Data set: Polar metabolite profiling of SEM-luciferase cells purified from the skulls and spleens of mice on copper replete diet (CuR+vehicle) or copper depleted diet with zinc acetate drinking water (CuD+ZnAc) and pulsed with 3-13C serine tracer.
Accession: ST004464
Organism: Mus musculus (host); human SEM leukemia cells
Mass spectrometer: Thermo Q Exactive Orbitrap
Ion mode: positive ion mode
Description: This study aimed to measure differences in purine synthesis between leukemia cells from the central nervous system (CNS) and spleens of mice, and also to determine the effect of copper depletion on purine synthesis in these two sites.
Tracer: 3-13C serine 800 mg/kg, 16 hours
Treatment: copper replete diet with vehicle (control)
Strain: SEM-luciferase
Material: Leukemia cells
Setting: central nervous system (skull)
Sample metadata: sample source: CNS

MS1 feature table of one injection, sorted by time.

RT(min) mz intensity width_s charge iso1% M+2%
9.95 269.203 1.9e5 14 - - -
9.95 242.061 1.6e5 38 - - -
9.95 260.069 1.4e5 33 - - -
9.95 200.127 1.4e5 8 - - -
9.95 283.010 1.3e5 12 - - -
9.95 266.080 1.3e5 18 - - -
9.97 305.097 4.4e5 15 - - -
9.97 142.947 3.3e5 31 - - -
9.97 119.085 2.2e5 16 - - -
9.97 155.044 1.6e5 12 - - -
9.97 294.072 1.5e5 30 - - -
9.97 261.029 1.4e5 12 - - -
9.99 444.306 2.8e5 150 - - -
9.99 104.111 2.1e5 16 - - -
9.99 349.057 1.2e5 7 - - -
10.01 465.154 1.4e5 12 - - -
10.03 300.027 5.1e5 29 - - -
10.03 272.080 2.9e5 36 - - -
10.03 368.064 1.2e5 31 - - -
10.05 158.080 2.5e5 31 - - -
10.06 184.065 6.5e5 56 - - -
10.06 262.132 3.9e5 23 - - -
10.06 377.147 3.7e5 29 - - -
10.06 460.177 3.4e5 103 - - -
10.06 364.077 2.6e5 9 - - -
10.06 184.086 2.1e5 39 - - -
10.06 667.088 2.0e5 8 - - -
10.06 198.096 2.0e5 10 - - -
10.06 320.007 1.6e5 13 - - -
10.06 150.054 1.6e5 13 - - -
10.06 175.147 1.5e5 36 - - -
10.06 258.655 1.4e5 13 - - -
10.06 150.127 1.4e5 13 - - -
10.06 142.086 1.3e5 40 - - -
10.06 112.095 1.2e5 5 - - -
10.06 308.079 1.2e5 10 - - -
10.06 153.065 1.2e5 8 - - -
10.08 245.051 5.1e5 14 - - -
10.08 216.083 3.6e5 15 - - -
10.08 144.101 2.9e5 16 - - -
10.08 156.065 2.7e5 106 - - -
10.08 200.031 2.4e5 14 - - -
10.08 174.039 2.2e5 41 - - -
10.08 227.052 1.9e5 17 - - -
10.08 386.074 1.9e5 20 - - -
10.08 157.079 1.6e5 21 - - -
10.10 729.072 6.1e5 15 1 30 -
10.10 134.026 2.7e5 17 - - -
10.10 87.091 1.3e5 12 - - -
10.10 665.431 1.2e5 21 - - -
10.10 228.228 1.2e5 10 - - -
10.12 623.981 4.7e5 16 - - -
10.12 130.086 1.3e5 24 - - -
10.14 200.183 1.3e5 16 - - -
10.16 277.046 2.6e5 15 - - -
10.16 504.934 2.3e5 16 - - -
10.16 184.139 2.0e5 47 - - -
10.16 630.099 1.8e5 8 - - -
10.16 151.096 1.5e5 29 - - -
10.16 198.036 1.5e5 25 - - -
10.18 893.100 9.3e5 9 1 24 -
10.18 868.110 5.1e5 13 1 35 -
10.18 610.035 4.4e5 15 - - -
10.18 389.112 3.2e5 13 - - -
10.18 437.067 3.1e5 45 - - -
10.18 393.083 3.0e5 21 - - -
10.18 382.045 2.4e5 10 - - -
10.18 170.081 1.8e5 30 - - -
10.18 504.949 1.8e5 18 - - -
10.18 255.200 1.5e5 23 - - -
10.18 256.169 1.4e5 23 - - -
10.18 762.561 1.4e5 13 - - -
10.18 811.572 1.4e5 9 - - -
10.18 267.188 1.3e5 18 - - -
10.18 280.012 1.2e5 14 - - -
10.18 276.062 1.2e5 16 - - -
10.18 472.310 1.2e5 9 - - -
10.20 342.087 1.1e6 30 1 15 -
10.20 631.116 4.8e5 12 - - -
10.20 171.004 4.0e5 12 - - -
10.20 309.029 2.8e5 36 - - -
10.20 270.095 2.1e5 53 - - -
10.20 435.194 2.0e5 86 - - -
10.20 304.150 2.0e5 32 - - -
10.20 484.994 1.6e5 6 - - -
10.20 124.015 1.3e5 10 - - -
10.20 189.178 1.3e5 8 - - -
10.22 367.075 9.2e5 39 - - -
10.22 113.053 2.7e5 14 - - -
10.22 184.027 2.5e5 13 - - -
10.22 491.060 2.0e5 30 - - -
10.22 205.189 1.8e5 35 - - -
10.22 577.380 1.5e5 35 - - -
10.22 370.115 1.5e5 22 - - -
10.22 189.195 1.4e5 16 - - -
10.22 200.127 1.3e5 23 - - -
10.22 424.341 1.3e5 13 - - -
10.22 146.117 1.3e5 12 - - -
10.22 361.998 1.2e5 9 - - -
10.22 703.541 1.2e5 8 - - -
